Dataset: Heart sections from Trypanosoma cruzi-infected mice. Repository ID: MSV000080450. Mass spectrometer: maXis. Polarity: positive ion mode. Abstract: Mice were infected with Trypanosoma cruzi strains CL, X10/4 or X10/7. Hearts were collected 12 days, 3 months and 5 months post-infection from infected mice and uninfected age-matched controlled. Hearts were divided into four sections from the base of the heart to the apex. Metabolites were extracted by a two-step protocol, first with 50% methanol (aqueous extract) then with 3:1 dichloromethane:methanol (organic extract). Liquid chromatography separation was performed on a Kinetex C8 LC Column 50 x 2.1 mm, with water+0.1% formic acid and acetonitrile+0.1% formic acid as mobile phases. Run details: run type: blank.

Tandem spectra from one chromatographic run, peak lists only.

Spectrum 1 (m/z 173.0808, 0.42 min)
strong (>30%): 84.9605
medium (5-30%): 89.9660 102.9679 106.0220 108.0657 114.9772 116.9747 120.9805 122.0210 125.9637 133.9578 137.1015 146.9932 165.0156

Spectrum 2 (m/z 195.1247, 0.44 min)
strong (>30%): 135.0465
medium (5-30%): 77.9350 79.0579 85.9657 95.0501 95.0838 108.0525 113.0194 117.9345 122.0186 130.9999 135.0015 149.9495 152.9504

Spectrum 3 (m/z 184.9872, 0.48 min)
strong (>30%): 116.9735
medium (5-30%): 84.9556 90.9481 97.9701 102.9574 108.9617 114.9666 117.9778 120.9820 131.9768 132.9630 132.9803 148.9594 154.9630

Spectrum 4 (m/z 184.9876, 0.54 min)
strong (>30%): 90.9481 113.9643 116.9723 117.9804 131.9747
medium (5-30%): 89.9514 91.9500 102.9564 111.9682 114.9656 115.9695 132.9760 154.9695 179.9819

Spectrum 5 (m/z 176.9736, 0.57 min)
strong (>30%): 84.9608 91.0585 97.0094 108.9584 125.0061 125.9626 131.9757 135.0036 153.9595
medium (5-30%): 80.9967 116.9843 122.0191 132.9633 174.9877

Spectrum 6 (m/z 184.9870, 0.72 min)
strong (>30%): 90.9486 116.9732 117.9844 132.9745 136.9533
medium (5-30%): 93.9606 102.9706 108.9585 112.9799 113.9689 131.9763 148.9625 173.9855 174.9884

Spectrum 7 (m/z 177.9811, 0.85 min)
strong (>30%): 91.0553 125.9617
medium (5-30%): 90.9461 92.9905 95.0111 99.0098 102.9745 105.9552 108.9616 113.9636 125.0222 136.9559 146.9613 167.0326

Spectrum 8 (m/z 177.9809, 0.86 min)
strong (>30%): 90.9489 91.0567 119.0519
medium (5-30%): 94.9925 97.0126 99.0058 116.0636 123.0158 135.9458 149.0094 153.0021 158.9683 161.0031 167.0189

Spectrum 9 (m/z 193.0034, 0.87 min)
strong (>30%): 84.9626 90.9509 108.9594 134.9722
medium (5-30%): 88.9710 125.9666 136.9571 137.0142 142.9762 146.9707 146.9985 154.9617 164.9852 165.0100

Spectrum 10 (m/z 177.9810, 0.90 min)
strong (>30%): 90.9499 91.0565
medium (5-30%): 84.9623 98.9811 105.0261 108.9576 115.9808 116.9805 132.9609 138.9916 149.0280 150.0451 150.9813 151.0172

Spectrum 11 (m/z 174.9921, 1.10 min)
strong (>30%): 84.9616
medium (5-30%): 87.0455 97.0089 99.0028 102.9665 103.9804 104.9555 119.0036 119.0547 120.9558 120.9848 123.0271 133.0075 153.9445

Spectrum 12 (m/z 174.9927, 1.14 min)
strong (>30%): 84.9617 138.9933
medium (5-30%): 92.9018 97.0072 102.9696 107.9471 119.9679 120.9813 123.0250 125.0201 127.0410 128.0655 146.0015 160.0232

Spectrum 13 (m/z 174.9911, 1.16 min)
strong (>30%): 84.9620 97.0100 102.9722
medium (5-30%): 79.0018 86.0217 90.9483 91.9037 100.9831 108.9856 118.9392 120.9900 122.0213 133.9712 149.0145

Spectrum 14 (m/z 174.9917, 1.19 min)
strong (>30%): 84.9621 138.9936
medium (5-30%): 88.9556 90.9459 92.9042 99.0046 120.9820 124.9809 131.0071 131.9633 144.9657 146.9656 153.0115 165.0089

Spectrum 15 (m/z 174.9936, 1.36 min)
strong (>30%): 84.9616
medium (5-30%): 78.9991 80.0480 87.0464 98.9759 100.9894 102.9717 115.0370 122.0205 123.0191 136.9540 138.9903 140.9951 165.0054

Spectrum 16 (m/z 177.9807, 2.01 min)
strong (>30%): 91.0556
medium (5-30%): 86.9665 90.9482 107.9513 108.9583 121.0105 123.0391 124.9804 125.9653 149.0151 154.9587 161.0060 163.0797 167.0227

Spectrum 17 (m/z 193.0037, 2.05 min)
strong (>30%): 84.9625 90.9492 108.9601 134.9748 135.0448
medium (5-30%): 98.9642 100.9970 119.0065 125.0194 138.9944 146.9978 150.9725 164.9917 182.9754

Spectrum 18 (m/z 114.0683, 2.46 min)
strong (>30%): 90.9481 108.9598
medium (5-30%): 81.0017 84.0820 89.9557 91.0553 92.9500 93.0413 107.9609 108.0151 109.0678 110.9736 114.0677

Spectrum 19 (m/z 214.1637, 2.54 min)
strong (>30%): 79.0237 113.0185 129.0485
medium (5-30%): 75.0314 81.0716 95.0724 95.0934 108.1007 115.0327 123.0292 131.0282 132.0836 149.9434 195.1371

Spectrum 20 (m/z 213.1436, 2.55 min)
strong (>30%): 113.0158 129.0497 195.1325
medium (5-30%): 75.0282 77.0065 79.0224 84.9624 110.9131 117.0739 126.9262 128.9268 130.0462 167.0742 213.1453

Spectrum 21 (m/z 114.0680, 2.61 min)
strong (>30%): 90.9480 108.9595
medium (5-30%): 89.9518 92.9451 100.9449
weak (<5%): 108.0107

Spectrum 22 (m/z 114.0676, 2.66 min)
strong (>30%): 90.9494 108.0122 108.9608
medium (5-30%): 92.9500 99.0818 109.0133

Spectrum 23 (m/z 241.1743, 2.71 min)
strong (>30%): 129.0510 241.1723
medium (5-30%): 79.0221 95.0063 96.0089 99.0444 111.0381 113.0198 115.0339 130.0488 131.0229 147.0234 174.9943 216.9327

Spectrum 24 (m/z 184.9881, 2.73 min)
strong (>30%): 116.9737
medium (5-30%): 74.9769 75.9472 84.9599 104.0148 111.9691 117.9827 118.9680 121.1048 125.9568 133.9741 139.9985 148.9659 152.9552

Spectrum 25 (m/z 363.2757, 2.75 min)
strong (>30%): 155.0213 171.0163
medium (5-30%): 153.0086 157.0007 166.9526 172.0178 172.9942 173.0152 175.0029 189.0257 212.9570 218.9048 251.1612 341.1996

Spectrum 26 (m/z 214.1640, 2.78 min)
strong (>30%): 79.0225
medium (5-30%): 77.0110 77.0456 80.9999 91.0591 93.0402 95.0202 97.0352 102.0399 113.0278 117.0794 126.0942 169.9578 184.9542

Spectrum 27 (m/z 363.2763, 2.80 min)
strong (>30%): 171.0156
medium (5-30%): 122.0167 136.0617 137.0095 153.0024 155.0187 172.9968 173.0257 189.0333 249.1353 255.9488 302.7883
weak (<5%): 120.9807 166.9483

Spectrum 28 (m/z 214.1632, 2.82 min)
strong (>30%): 79.0227 95.0179
medium (5-30%): 93.0405 94.0417 97.0342 97.0507 102.0406 117.0723 118.0639 129.0515 146.9968 155.1256 173.1389 191.1481

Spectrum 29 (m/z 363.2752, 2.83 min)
strong (>30%): 155.0224 171.0150
medium (5-30%): 83.0540 118.9944 119.0122 137.0101 141.0042 153.0061 157.0003 172.0199 174.0499 209.9933 219.8748 251.1511

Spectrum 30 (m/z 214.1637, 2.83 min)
strong (>30%): 79.0224 95.0165 97.0341
medium (5-30%): 75.0265 77.0456 93.0398 96.9966 107.0522 117.0726 123.0725 143.0330 173.1409 191.1484 201.9880
